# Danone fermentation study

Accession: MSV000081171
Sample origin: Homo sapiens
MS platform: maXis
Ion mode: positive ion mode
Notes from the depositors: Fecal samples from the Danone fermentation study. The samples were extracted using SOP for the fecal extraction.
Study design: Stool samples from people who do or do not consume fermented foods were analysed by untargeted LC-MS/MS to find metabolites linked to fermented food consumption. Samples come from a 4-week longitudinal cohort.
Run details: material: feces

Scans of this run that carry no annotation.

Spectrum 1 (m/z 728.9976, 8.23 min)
# M/Z, Intensity
99.0828, 5
101.0717, 5
115.0735, 4
117.0918, 13
166.1369, 3
175.1318, 9
215.1467, 5
227.1286, 3
233.1767, 3
245.1547, 3
273.1887, 10
337.1051, 5
365.1353, 3
386.3056, 3
414.3046, 11
415.2985, 4
418.3004, 3
487.2408, 3
505.3463, 3
619.4137, 4
679.4682, 4
725.4861, 4
725.5311, 3
726.0267, 19
726.5190, 11
727.0325, 6
727.4903, 18
729.0001, 100

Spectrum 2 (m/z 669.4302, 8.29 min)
# M/Z, Intensity
87.0441, 26
145.0874, 6
154.0936, 2
189.1105, 3
203.1316, 4
211.1433, 2
229.1434, 7
279.2308, 5
295.2285, 3
311.2982, 3
316.2067, 4
316.7066, 2
321.2731, 2
355.2659, 7
357.2689, 4
358.2827, 3
371.2398, 2
372.2610, 3
373.2670, 3
599.4283, 6
617.4155, 2
621.4044, 2
632.4354, 3
646.4176, 3
666.4797, 4
666.9548, 26
667.4570, 25
669.4318, 100

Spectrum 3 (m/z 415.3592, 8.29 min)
# M/Z, Intensity
97.0636, 4
110.1072, 4
111.1206, 6
117.0710, 4
121.0634, 4
135.1201, 5
147.1188, 4
149.1333, 4
151.1104, 4
159.1203, 9
161.0933, 4
171.1150, 4
176.1123, 5
191.1055, 10
193.1084, 4
198.1258, 4
286.2613, 5
299.2319, 4
313.0553, 4
327.2647, 5
354.2945, 4
372.3244, 4
397.3448, 9
411.3631, 6
413.2604, 16
413.3047, 13
413.3770, 7
415.3535, 100

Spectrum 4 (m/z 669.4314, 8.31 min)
# M/Z, Intensity
81.0322, 3
87.0436, 22
145.0896, 2
175.1458, 2
200.1206, 6
229.1386, 6
267.1732, 3
293.1950, 2
316.2154, 2
319.2143, 3
335.2581, 3
339.2897, 5
355.2621, 4
357.2812, 6
371.2425, 6
373.2686, 3
485.3336, 2
599.4278, 11
600.4438, 4
618.8784, 2
646.4428, 4
646.9415, 3
649.4139, 3
662.5398, 2
666.4745, 4
666.9531, 17
667.4531, 20
669.4288, 100

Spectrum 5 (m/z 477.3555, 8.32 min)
# M/Z, Intensity
81.0680, 3
111.0830, 4
117.0878, 3
125.0933, 4
131.0909, 4
139.8761, 4
162.0611, 3
163.1533, 5
249.0684, 8
255.1460, 4
257.1844, 4
269.2269, 3
300.7884, 3
305.1336, 5
337.1039, 8
361.1931, 6
362.1909, 8
363.1943, 8
389.3674, 3
401.2842, 4
408.3709, 3
418.2566, 4
423.3997, 3
467.9819, 4
475.2102, 5
475.3384, 4
475.3900, 5
477.3561, 100

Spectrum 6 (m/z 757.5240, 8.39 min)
# M/Z, Intensity
81.0331, 2
81.0690, 2
117.0914, 5
157.0876, 1
175.1343, 4
186.1252, 2
215.1479, 1
233.1767, 2
272.1825, 1
273.1827, 2
302.2144, 1
331.2268, 1
337.1045, 2
365.1341, 2
366.1425, 2
371.2357, 1
387.2365, 1
389.2500, 1
447.2946, 2
679.4576, 2
747.0226, 2
750.0609, 1
754.5106, 5
755.0449, 11
755.5444, 14
755.6157, 1
755.8355, 1
757.5184, 100

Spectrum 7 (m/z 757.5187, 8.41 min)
# M/Z, Intensity
81.0311, 1
115.0784, 2
117.0908, 7
177.1149, 2
186.1230, 2
215.1441, 4
233.1738, 3
244.1640, 2
291.2139, 2
302.7179, 1
313.2025, 2
331.2230, 4
337.1008, 2
353.2116, 1
389.2450, 2
447.2958, 4
505.3140, 2
507.3458, 1
563.3723, 2
579.5319, 1
622.4216, 1
746.5299, 2
747.0306, 3
754.0474, 2
754.5088, 13
755.0367, 11
755.5406, 13
757.5193, 100

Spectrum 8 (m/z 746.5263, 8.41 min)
# M/Z, Intensity
99.0789, 29
101.0953, 21
117.0909, 86
157.1208, 18
175.1330, 39
186.1250, 93
187.1276, 22
215.1450, 75
233.1707, 42
244.1647, 37
267.1829, 16
273.1869, 48
291.2189, 16
350.2675, 17
360.2531, 16
371.2465, 15
389.2476, 15
407.3029, 14
447.3001, 16
467.3003, 14
563.3712, 26
570.4600, 21
603.4089, 14
737.4955, 23
743.1807, 14
744.1704, 19
744.5287, 14
744.8408, 100

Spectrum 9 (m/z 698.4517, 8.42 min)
# M/Z, Intensity
87.0424, 21
88.0482, 4
117.0906, 5
121.1027, 3
145.0872, 5
149.9438, 3
173.0864, 2
175.1360, 5
189.1275, 2
200.1217, 7
229.1435, 9
287.1839, 3
311.2839, 2
383.3534, 2
401.0513, 2
417.2374, 2
531.3618, 2
558.4940, 2
656.4545, 3
675.4486, 2
694.4983, 3
695.5227, 13
695.9772, 30
696.3346, 2
696.4768, 31
698.4528, 100

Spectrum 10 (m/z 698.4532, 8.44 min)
# M/Z, Intensity
87.0433, 16
117.0900, 2
129.0587, 2
200.1249, 5
203.1271, 5
221.1349, 2
233.1749, 2
287.1858, 3
316.2030, 3
326.3010, 1
341.1919, 2
360.1972, 2
417.3031, 1
422.2830, 1
439.2704, 2
507.4045, 2
534.3737, 2
577.4934, 2
647.9603, 2
675.4572, 4
675.9543, 2
695.4989, 5
695.9749, 38
696.4847, 20
696.9163, 3
698.4512, 100

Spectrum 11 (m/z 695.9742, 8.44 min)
# M/Z, Intensity
81.0300, 12
87.0437, 84
89.0488, 8
200.1220, 13
203.1282, 9
227.1251, 5
229.1440, 8
233.1729, 11
258.1609, 11
261.1711, 6
267.1204, 5
284.7118, 6
310.2692, 9
316.7018, 9
336.2197, 6
337.1064, 9
365.1357, 8
525.3889, 6
531.3060, 6
675.4505, 29
675.9522, 8
676.5791, 5
692.5358, 8
693.3786, 6
693.5056, 46
694.0480, 7
695.9742, 100

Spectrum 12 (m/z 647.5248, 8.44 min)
# M/Z, Intensity
102.8633, 3
107.0870, 3
117.0919, 3
119.0923, 4
133.1005, 6
155.0836, 3
175.1191, 4
175.1492, 3
181.1220, 4
208.1412, 3
215.1777, 3
219.2116, 5
221.1150, 3
237.2273, 3
255.2293, 5
259.2073, 4
335.7000, 3
337.1054, 100
338.1140, 8
357.2802, 38
358.2829, 17
368.9044, 3
373.2267, 3
410.4905, 3
568.2787, 4
643.4713, 3
644.4483, 3
645.4845, 22

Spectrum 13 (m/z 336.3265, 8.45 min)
# M/Z, Intensity
86.0964, 1
89.0595, 1
95.0832, 1
97.1009, 1
101.0585, 1
116.1502, 1
126.0894, 1
127.1125, 1
139.1107, 1
167.0088, 1
172.8755, 1
204.1915, 1
207.0978, 1
209.8279, 1
226.1572, 1
275.2646, 1
296.1766, 1
307.3163, 1
313.8564, 1
321.3265, 1
332.1918, 1
333.7121, 1
334.2386, 1
336.3262, 100

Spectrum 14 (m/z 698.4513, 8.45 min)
# M/Z, Intensity
81.0311, 3
87.0443, 13
117.0886, 2
145.0900, 2
175.1316, 2
200.1208, 2
203.1288, 3
227.1283, 2
229.1421, 6
258.1633, 3
287.1840, 3
316.7003, 2
319.2115, 2
371.2396, 2
417.2580, 2
540.4542, 3
569.8956, 2
650.4171, 2
675.4470, 4
675.9481, 2
676.9551, 2
689.4481, 2
695.4719, 3
695.5236, 9
695.9713, 24
696.4796, 19
696.5350, 7
698.4532, 100

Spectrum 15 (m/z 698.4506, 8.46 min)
# M/Z, Intensity
87.0432, 19
145.0853, 4
175.1354, 2
200.1214, 3
203.1308, 3
229.1438, 3
233.1762, 1
258.1621, 2
287.6837, 2
316.2029, 3
318.2264, 1
374.2484, 2
399.9037, 1
415.2290, 2
540.4734, 2
560.5009, 1
656.6234, 1
675.4359, 4
675.9473, 2
694.5162, 2
695.5250, 13
695.7860, 1
695.9722, 31
696.1074, 2
696.3672, 1
696.4814, 27
696.5256, 11
698.4531, 100

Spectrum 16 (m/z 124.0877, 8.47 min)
# M/Z, Intensity
83.0592, 2
85.9348, 1
124.0867, 100

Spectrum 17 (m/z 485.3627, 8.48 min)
# M/Z, Intensity
89.0566, 5
95.0918, 5
100.1028, 4
107.0693, 3
123.1192, 4
134.1055, 3
139.0024, 4
151.0761, 9
151.1061, 3
158.9463, 4
173.0832, 3
187.0734, 4
200.1223, 3
221.1407, 3
231.0995, 6
248.1968, 4
361.2234, 4
368.9837, 3
370.2757, 3
413.2559, 4
429.3651, 5
437.3378, 4
449.3404, 3
477.9545, 3
482.3253, 3
483.3041, 4
483.3812, 35
485.3592, 100

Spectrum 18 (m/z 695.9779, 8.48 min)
# M/Z, Intensity
87.0437, 100
99.0793, 17
117.0921, 25
173.1170, 8
175.1304, 8
190.9074, 9
191.0876, 9
200.1196, 18
203.1292, 24
229.1416, 15
258.1665, 22
261.1697, 10
273.2093, 10
313.2750, 11
321.2338, 17
337.1072, 20
348.3528, 8
357.2785, 8
409.2709, 12
424.3701, 8
549.4592, 8
646.9653, 12
652.4508, 8
675.9535, 9
692.4968, 19
693.4218, 11
693.5127, 84
695.9780, 90

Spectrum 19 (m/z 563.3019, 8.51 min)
# M/Z, Intensity
145.0988, 2
197.1356, 2
282.2816, 3
310.3160, 2
404.2078, 2
405.2076, 7
406.2129, 3
419.2243, 7
420.2193, 2
433.2033, 4
434.2097, 2
434.2467, 8
435.2524, 11
446.2051, 2
447.2182, 11
448.2200, 3
461.2357, 4
462.2405, 4
507.2769, 4
534.2749, 2
535.2748, 8
536.2699, 3
536.3021, 3
560.3873, 2
561.3178, 5
561.3983, 4
561.4731, 2
563.3015, 100

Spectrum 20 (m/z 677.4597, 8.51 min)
# M/Z, Intensity
87.0431, 4
117.0916, 4
253.2145, 4
254.2809, 5
266.2805, 5
284.2940, 5
326.3036, 5
337.1044, 21
338.1060, 6
357.2808, 9
358.2801, 8
365.1362, 62
366.1427, 16
421.2225, 10
467.3748, 4
489.3555, 7
505.3412, 4
506.3599, 4
520.5176, 6
536.5106, 32
537.5090, 18
538.4668, 8
538.5187, 57
539.5236, 14
674.5007, 5
675.4521, 10
675.4990, 8
677.4580, 100

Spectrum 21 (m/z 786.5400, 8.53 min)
# M/Z, Intensity
81.0317, 4
117.0906, 3
175.1349, 4
186.1251, 2
233.1741, 4
260.2404, 9
261.2397, 2
273.1854, 3
274.1949, 2
291.2179, 3
302.2094, 4
302.7097, 2
328.3209, 2
360.7563, 2
487.3286, 2
570.5251, 2
588.5386, 9
589.5317, 5
606.5444, 3
737.5069, 2
750.5934, 4
751.6036, 4
776.5599, 2
783.5939, 3
783.9774, 2
784.0667, 13
784.5684, 19
786.5385, 100

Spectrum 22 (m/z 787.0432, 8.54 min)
# M/Z, Intensity
115.0773, 2
117.0907, 8
175.1336, 4
233.1755, 4
243.2108, 4
244.1628, 3
260.2384, 12
276.2309, 2
278.2534, 2
302.2129, 2
328.3225, 5
570.5230, 5
571.5155, 3
588.5345, 22
589.5403, 8
590.5394, 2
606.5392, 4
607.5430, 3
719.4937, 2
750.5920, 23
751.5944, 8
752.5971, 3
776.0502, 2
783.5917, 3
784.0603, 21
784.5696, 22
785.0685, 14
787.0440, 100

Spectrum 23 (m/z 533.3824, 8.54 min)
# M/Z, Intensity
80.0549, 1
84.0845, 1
87.0456, 1
165.0932, 2
173.0996, 2
202.1583, 2
249.1568, 1
255.1767, 1
279.1606, 2
282.2732, 2
283.2732, 1
289.1711, 2
309.1891, 1
310.3106, 1
315.6977, 1
333.1827, 1
433.3652, 1
474.3765, 1
498.9825, 1
517.6575, 2
530.2797, 2
530.3823, 1
531.1478, 3
531.2743, 1
531.3159, 3
531.3893, 14
531.4982, 1
533.3798, 100

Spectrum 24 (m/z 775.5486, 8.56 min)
# M/Z, Intensity
81.0306, 11
101.0946, 11
115.0780, 9
117.0908, 100
157.1250, 8
175.1351, 31
176.1380, 11
184.0719, 26
186.1232, 37
215.1497, 35
233.1782, 20
244.1654, 26
273.1889, 17
291.2158, 17
302.2107, 11
337.1093, 10
371.2392, 8
389.2664, 6
447.2907, 7
449.2477, 8
505.3321, 10
563.3710, 7
612.5182, 9
621.4192, 10
772.5442, 8
773.5369, 7
773.5738, 7
775.5587, 11

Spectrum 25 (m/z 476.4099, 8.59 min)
# M/Z, Intensity
81.0289, 4
83.0494, 4
85.1014, 3
95.0475, 4
101.0700, 4
119.0498, 5
133.1047, 4
137.0607, 88
137.0888, 6
143.0806, 4
150.9658, 3
154.0856, 29
155.0087, 4
155.0863, 5
199.0792, 5
217.1270, 4
247.8280, 6
321.2336, 4
324.3275, 3
337.0999, 6
361.1754, 3
374.3562, 5
414.0278, 5
451.3032, 4
461.3477, 4
473.1785, 4
473.3122, 7
476.4147, 100

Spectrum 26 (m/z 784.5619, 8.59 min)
# M/Z, Intensity
89.0596, 16
99.0788, 17
115.0746, 18
117.0928, 60
135.1147, 15
175.1340, 57
186.1212, 14
215.1467, 25
233.1774, 28
243.2089, 21
260.2368, 40
273.1912, 25
291.2194, 15
311.2207, 17
313.1970, 15
328.3240, 19
365.1362, 32
406.3698, 18
505.3369, 15
563.3736, 16
588.5401, 72
606.5438, 19
750.5909, 40
751.5842, 30
781.5289, 19
781.5918, 47
782.5810, 30
784.5654, 100

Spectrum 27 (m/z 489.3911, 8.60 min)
# M/Z, Intensity
81.0691, 2
134.1005, 7
149.0056, 2
162.0950, 3
173.0796, 4
179.1772, 2
217.1472, 2
233.1568, 5
235.1356, 3
244.2250, 3
262.1105, 2
266.2470, 3
305.1394, 3
329.2437, 3
348.2224, 4
428.3569, 2
445.2814, 2
449.3332, 2
450.3643, 3
469.3202, 3
475.4105, 3
486.2847, 4
486.9789, 2
487.2143, 4
487.2467, 2
487.3391, 12
487.3955, 11
489.3911, 100

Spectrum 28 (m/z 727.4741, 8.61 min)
# M/Z, Intensity
87.0436, 26
99.0814, 3
101.0702, 2
108.0855, 3
117.0918, 7
137.1058, 2
157.1272, 3
175.1316, 9
200.1230, 2
203.1278, 3
224.1711, 3
229.1470, 4
258.1623, 2
293.2022, 2
316.2166, 2
337.1086, 4
341.1969, 2
359.2084, 2
603.4113, 2
676.4339, 3
679.4670, 2
704.4681, 2
704.9741, 5
723.5138, 2
724.9958, 36
725.4982, 21
725.8343, 2
727.4722, 100

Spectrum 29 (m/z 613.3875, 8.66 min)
# M/Z, Intensity
117.0928, 5
125.0553, 4
125.1015, 4
133.0998, 5
163.1573, 5
213.1439, 4
217.1610, 4
231.2123, 4
233.1923, 4
240.1161, 4
267.1556, 4
277.1560, 4
277.2224, 5
304.1851, 4
319.2246, 4
320.2345, 4
321.2487, 4
327.2763, 4
351.7567, 4
357.8400, 4
411.3646, 4
426.7470, 4
571.4675, 4
596.4710, 5
610.4221, 8
610.9232, 4
611.4226, 34
613.3869, 100

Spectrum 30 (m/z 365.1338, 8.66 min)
# M/Z, Intensity
81.0702, 1
95.0866, 1
97.1011, 1
100.1115, 1
109.0654, 1
109.1008, 1
146.1052, 1
149.0268, 1
149.1363, 1
154.1138, 1
175.9886, 1
243.0965, 1
244.1169, 1
267.2674, 1
296.3242, 1
304.9525, 1
308.2886, 1
322.3453, 1
365.1369, 100

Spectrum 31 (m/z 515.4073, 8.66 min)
# M/Z, Intensity
89.0592, 10
108.0842, 6
121.0984, 4
133.1043, 5
139.1471, 4
142.0280, 6
143.0769, 6
149.0654, 6
175.1086, 5
187.1457, 4
212.9931, 4
233.1114, 5
233.1517, 9
235.1336, 6
307.1026, 5
321.9525, 4
353.0779, 4
357.2483, 5
370.2846, 4
370.3352, 5
377.3468, 5
415.2406, 9
479.2089, 8
512.8428, 7
513.3494, 6
513.3890, 6
513.5005, 7
515.4058, 100

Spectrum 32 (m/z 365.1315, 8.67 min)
# M/Z, Intensity
83.0479, 1
87.0481, 1
97.0983, 1
126.0885, 1
133.0999, 1
151.1480, 1
154.1252, 1
163.0735, 1
167.1476, 1
182.1552, 1
187.1462, 1
212.2419, 1
215.0292, 1
221.0530, 1
243.0898, 2
289.1723, 1
308.2939, 1
332.0803, 1
334.1630, 1
336.3138, 1
349.3935, 1
363.1962, 1
365.1367, 100

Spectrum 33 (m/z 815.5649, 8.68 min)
# M/Z, Intensity
101.1007, 4
117.0938, 3
186.1220, 4
213.1143, 4
233.1782, 3
286.8638, 3
297.1902, 2
303.6888, 2
337.0999, 3
342.2571, 3
353.2110, 3
360.2428, 3
421.3611, 3
477.3708, 3
503.3140, 3
601.9336, 3
649.4920, 3
701.5068, 3
728.5143, 3
749.5000, 3
795.5352, 5
811.5986, 4
811.6200, 5
812.1246, 3
812.5722, 6
813.0817, 20
813.5830, 23
815.5627, 100

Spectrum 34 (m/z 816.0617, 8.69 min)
# M/Z, Intensity
87.0466, 2
117.0908, 7
171.1121, 2
175.1309, 6
184.8885, 2
215.1434, 2
227.1307, 2
233.1766, 2
320.7514, 2
331.2058, 2
365.1406, 3
371.2337, 2
472.3330, 2
505.3788, 2
603.4094, 2
661.4572, 2
699.4722, 2
750.4157, 2
779.5560, 2
812.0563, 2
812.5460, 2
812.8734, 2
812.9955, 2
813.0760, 12
813.5775, 16
814.0912, 7
814.5541, 6
816.0662, 100

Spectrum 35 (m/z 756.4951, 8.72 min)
# M/Z, Intensity
81.0324, 2
87.0443, 18
88.0483, 2
99.0794, 2
115.0745, 3
145.0876, 3
175.1335, 3
200.1177, 3
203.1260, 5
234.1816, 2
255.1540, 2
261.1703, 3
337.1065, 7
338.1084, 3
365.1407, 4
437.7804, 2
445.2392, 2
561.3697, 3
704.4587, 2
733.4890, 6
734.0062, 6
753.5156, 2
753.5974, 2
753.9494, 4
754.0156, 26
754.4056, 2
754.5187, 25
756.4941, 100

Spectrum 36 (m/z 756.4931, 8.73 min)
# M/Z, Intensity
81.0325, 2
87.0441, 21
200.1239, 3
203.1252, 2
229.1438, 2
258.1628, 1
259.1703, 1
261.1736, 2
287.1867, 2
291.2179, 1
298.2204, 1
316.2100, 2
337.1065, 19
338.1106, 5
339.1165, 1
598.5461, 3
599.5403, 1
704.4630, 2
733.5070, 3
733.9932, 2
734.4792, 2
753.5029, 2
753.5478, 3
754.0120, 28
754.5192, 25
754.8367, 2
754.9238, 1
756.4926, 100

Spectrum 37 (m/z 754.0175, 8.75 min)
# M/Z, Intensity
81.0322, 5
87.0431, 38
117.0940, 4
200.1244, 8
203.1279, 8
229.1467, 8
233.1725, 6
258.1619, 5
261.1699, 5
287.1874, 11
316.2076, 8
337.1066, 36
338.1102, 5
371.2427, 5
475.2928, 5
603.4216, 5
710.9821, 5
717.5012, 4
719.5155, 5
733.4881, 15
733.9958, 7
750.5131, 9
751.4646, 4
751.5264, 15
751.5704, 16
751.9950, 6
752.0455, 14
754.0178, 100

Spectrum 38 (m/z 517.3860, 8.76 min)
# M/Z, Intensity
99.1189, 1
117.0871, 2
123.1173, 1
125.0605, 1
127.0716, 1
139.1016, 1
195.1392, 1
196.1395, 2
197.1393, 1
203.1117, 1
233.1161, 49
234.1204, 5
235.1303, 10
236.1345, 3
251.1295, 2
261.1462, 4
262.1482, 1
274.1532, 1
299.2593, 2
301.9480, 1
307.2659, 1
452.9962, 1
514.0695, 1
514.4054, 2
515.2205, 1
515.2822, 2
515.3555, 15
517.3847, 100

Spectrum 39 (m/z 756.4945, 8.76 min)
# M/Z, Intensity
81.0306, 4
87.0439, 18
117.0907, 3
145.0872, 5
157.1201, 2
200.1216, 2
229.1405, 2
231.1704, 2
249.1129, 6
315.2055, 2
319.1985, 2
337.1047, 11
338.1121, 2
359.2074, 2
365.1299, 2
417.2523, 2
476.2813, 4
499.3954, 2
649.4268, 3
733.4116, 3
733.4855, 7
733.9988, 5
734.4872, 3
753.4938, 2
753.5556, 3
754.0158, 39
754.5140, 36
756.4938, 100

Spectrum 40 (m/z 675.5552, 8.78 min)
# M/Z, Intensity
87.0450, 2
133.1003, 2
135.1171, 2
145.1012, 2
161.1340, 3
163.1480, 3
175.1491, 2
189.1604, 2
209.1534, 3
215.1799, 4
247.1691, 4
249.1884, 2
261.1841, 3
265.2509, 3
283.2628, 13
299.2607, 13
300.2560, 3
321.2574, 3
337.1046, 5
339.2683, 8
355.2605, 3
357.2785, 100
358.2814, 34
359.2850, 2
365.1365, 15
536.4992, 3
672.9649, 4
673.4760, 5

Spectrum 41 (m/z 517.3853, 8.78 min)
# M/Z, Intensity
99.0425, 3
101.0729, 2
119.0852, 3
137.1401, 2
143.0841, 2
148.0983, 1
166.0924, 1
186.8787, 1
197.0717, 2
213.1376, 1
218.1503, 1
233.1137, 37
234.1203, 8
235.1288, 16
250.1124, 1
255.1706, 2
259.1349, 2
261.1524, 2
301.2184, 1
316.0943, 2
411.2647, 1
415.3281, 1
437.3420, 2
469.3125, 2
496.1559, 2
514.4688, 1
515.3568, 20
517.3873, 100

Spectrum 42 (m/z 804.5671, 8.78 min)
# M/Z, Intensity
81.0299, 52
99.0794, 82
101.0940, 41
115.0749, 29
117.0916, 100
157.1090, 19
175.1320, 95
185.1121, 16
186.1263, 49
215.1439, 70
233.1741, 54
244.1682, 91
273.1880, 48
301.2012, 19
302.2100, 37
302.7122, 39
320.2326, 19
331.2314, 33
331.7278, 17
447.2972, 38
503.3211, 17
563.3733, 47
603.4172, 17
621.4173, 25
679.4425, 18
737.4930, 17
795.5490, 23
801.5314, 26

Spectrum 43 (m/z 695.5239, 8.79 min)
# M/Z, Intensity
87.0444, 3
94.0730, 1
133.0967, 1
141.1286, 1
149.1307, 1
160.1206, 2
211.1450, 1
321.1590, 2
321.2395, 36
322.2396, 2
323.2481, 1
324.9307, 1
337.1048, 2
338.2757, 1
357.2796, 2
397.2784, 5
412.2862, 3
414.3036, 2
415.3135, 2
552.5430, 4
680.5399, 1
691.4613, 1
692.4529, 3
692.4827, 3
692.5399, 1
693.4675, 6
693.5176, 5
695.5222, 100

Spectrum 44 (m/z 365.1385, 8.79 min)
# M/Z, Intensity
83.0831, 1
149.0223, 1
161.9678, 1
167.0326, 1
172.0185, 1
195.1610, 1
243.1003, 1
243.1794, 1
245.0392, 1
267.1625, 1
323.2931, 1
348.6891, 1
362.4188, 1
362.6526, 1
363.1756, 1
363.2498, 1
363.3430, 8
365.1359, 100

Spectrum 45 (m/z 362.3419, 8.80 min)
# M/Z, Intensity
97.1031, 1
98.0617, 2
137.0891, 3
156.9821, 1
163.0753, 10
222.0750, 1
235.1709, 1
238.1838, 2
243.0974, 1
252.2388, 1
262.0091, 1
263.1180, 1
298.1228, 2
308.3266, 2
334.3508, 3
360.3165, 1
362.3434, 100

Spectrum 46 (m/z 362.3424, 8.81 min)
# M/Z, Intensity
81.0724, 2
83.0504, 1
89.0576, 1
97.1006, 1
98.0596, 3
105.0314, 1
107.0822, 1
137.1237, 1
151.1172, 2
152.1109, 1
163.0766, 4
166.1678, 1
179.0944, 1
185.0443, 1
196.1741, 2
250.2222, 1
310.3025, 3
345.2299, 1
353.0920, 1
358.8541, 2
362.3426, 100

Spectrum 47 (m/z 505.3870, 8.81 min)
# M/Z, Intensity
142.9390, 3
151.1121, 2
159.0769, 2
175.1346, 3
186.1375, 2
198.1326, 2
205.1629, 3
221.1611, 3
249.1882, 2
262.1520, 2
276.2420, 2
277.1333, 2
309.2083, 2
326.0511, 2
337.1061, 2
399.2466, 2
432.7783, 3
435.2159, 2
449.2658, 3
457.2713, 4
458.2837, 6
467.1285, 4
487.5102, 3
502.3583, 3
502.4476, 2
503.2864, 34
503.3887, 4
505.3873, 100

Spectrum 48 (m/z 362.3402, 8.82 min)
# M/Z, Intensity
149.0195, 3
154.1182, 2
163.0535, 3
163.0759, 8
164.0789, 2
166.1213, 2
169.1236, 2
187.9962, 2
203.1805, 2
243.0924, 3
249.2603, 2
292.7310, 2
306.3112, 2
310.3232, 2
329.1534, 2
346.3178, 2
360.2753, 2
362.3409, 100

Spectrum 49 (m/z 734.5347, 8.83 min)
# M/Z, Intensity
87.0459, 17
99.0796, 11
101.0967, 11
108.0835, 10
115.0729, 11
117.0895, 19
159.1410, 9
166.1355, 10
186.1254, 10
204.1540, 9
224.1710, 12
233.1741, 25
247.8300, 21
357.2770, 10
371.2441, 10
415.3024, 11
447.2923, 12
454.2959, 58
455.2924, 16
467.3080, 16
496.3358, 14
505.3368, 10
525.8522, 9
621.4141, 12
732.4605, 9
732.5229, 16
732.5650, 11
734.5427, 100

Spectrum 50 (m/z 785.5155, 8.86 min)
# M/Z, Intensity
87.0446, 14
88.0491, 3
99.0826, 3
117.0949, 4
175.1330, 4
176.1345, 2
196.1026, 2
200.1218, 4
203.1310, 4
215.1854, 2
248.2432, 2
258.1678, 5
287.1903, 2
429.2683, 3
445.2733, 3
469.3285, 3
615.9574, 2
762.5055, 6
763.0101, 7
765.4958, 2
781.5157, 4
782.5273, 3
782.5832, 2
782.8738, 2
783.0314, 23
783.5370, 35
783.8016, 2
785.5140, 100

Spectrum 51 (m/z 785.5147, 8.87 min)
# M/Z, Intensity
87.0436, 11
116.0783, 2
119.9751, 2
146.0863, 2
200.1225, 4
203.1256, 4
229.1448, 7
255.1606, 3
258.1656, 3
287.1848, 2
291.2216, 3
341.1844, 2
387.2321, 2
617.4832, 2
689.4364, 2
740.0154, 2
762.5130, 13
763.0151, 6
763.5233, 3
764.0299, 2
764.4954, 2
781.4908, 2
781.5706, 3
782.0515, 3
782.5225, 3
783.0352, 29
783.5413, 28
785.5159, 100
